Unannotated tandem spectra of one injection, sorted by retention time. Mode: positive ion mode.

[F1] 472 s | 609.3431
picco 158.9619 int. 55
picco 200.9504 int. 261
picco 336.9258 int. 61
picco 607.3230 int. 49
picco 609.3377 int. 1000

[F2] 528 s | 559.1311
picco 90.9766 int. 54
picco 158.9628 int. 59
picco 184.8886 int. 113
picco 200.9517 int. 41
picco 216.9192 int. 44
picco 559.1310 int. 1000

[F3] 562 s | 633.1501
picco 158.9636 int. 21
picco 184.8893 int. 35
picco 226.9515 int. 33
picco 286.0079 int. 18
picco 346.7901 int. 22
picco 633.1488 int. 1000

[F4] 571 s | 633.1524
picco 184.8907 int. 51
picco 294.8655 int. 56
picco 633.1482 int. 1000

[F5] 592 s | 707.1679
picco 184.0738 int. 151
picco 184.8905 int. 28
picco 200.9529 int. 73
picco 216.9226 int. 33
picco 284.8155 int. 29
picco 344.7710 int. 30
picco 707.1675 int. 1000

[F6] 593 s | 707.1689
picco 107.9674 int. 24
picco 158.9651 int. 20
picco 184.0724 int. 109
picco 184.8879 int. 20
picco 200.9513 int. 43
picco 284.8139 int. 35
picco 707.1669 int. 1000

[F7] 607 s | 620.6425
picco 284.8123 int. 135
picco 290.9244 int. 71
picco 331.9545 int. 101
picco 351.9600 int. 78
picco 353.9583 int. 66
picco 393.9697 int. 121
picco 413.9790 int. 157
picco 415.9736 int. 139
picco 455.9855 int. 163
picco 475.9944 int. 240
picco 477.9914 int. 288
picco 540.0052 int. 1000
picco 541.0122 int. 87
picco 558.0157 int. 346

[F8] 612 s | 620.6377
picco 184.8918 int. 91
picco 284.8128 int. 100
picco 289.9412 int. 71
picco 393.9709 int. 235
picco 413.9779 int. 131
picco 415.9718 int. 117
picco 455.9864 int. 146
picco 457.9829 int. 65
picco 475.9936 int. 226
picco 477.9887 int. 409
picco 478.9940 int. 66
picco 540.0051 int. 1000
picco 541.0077 int. 119
picco 558.0154 int. 208

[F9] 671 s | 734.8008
picco 90.9768 int. 95
picco 158.9636 int. 229
picco 200.9494 int. 24
picco 226.9523 int. 1000
picco 227.9512 int. 31
picco 294.9393 int. 63
picco 362.9260 int. 105
picco 430.9141 int. 36
picco 673.5089 int. 38
picco 691.5079 int. 47

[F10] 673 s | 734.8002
picco 90.9775 int. 72
picco 158.9643 int. 331
picco 200.9529 int. 46
picco 216.9225 int. 36
picco 226.9512 int. 1000
picco 227.9524 int. 21
picco 268.9605 int. 23
picco 294.9391 int. 58
picco 362.9252 int. 106
picco 430.9102 int. 22
picco 673.4984 int. 23
picco 691.5130 int. 30
picco 692.5047 int. 23

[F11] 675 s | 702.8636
picco 90.9769 int. 76
picco 158.9631 int. 364
picco 200.9540 int. 31
picco 226.9508 int. 1000
picco 227.9545 int. 70
picco 228.9551 int. 25
picco 294.9406 int. 46
picco 362.9248 int. 105
picco 430.9104 int. 63

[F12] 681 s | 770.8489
picco 90.9769 int. 35
picco 158.9641 int. 215
picco 175.0349 int. 26
picco 200.9531 int. 51
picco 226.9511 int. 1000
picco 227.9578 int. 47
picco 294.9405 int. 40
picco 295.9452 int. 25
picco 362.9266 int. 202
picco 364.9420 int. 20
picco 430.9137 int. 121
picco 431.9101 int. 27
picco 498.9050 int. 36

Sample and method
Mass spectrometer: maXis
Run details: run type: blank
Data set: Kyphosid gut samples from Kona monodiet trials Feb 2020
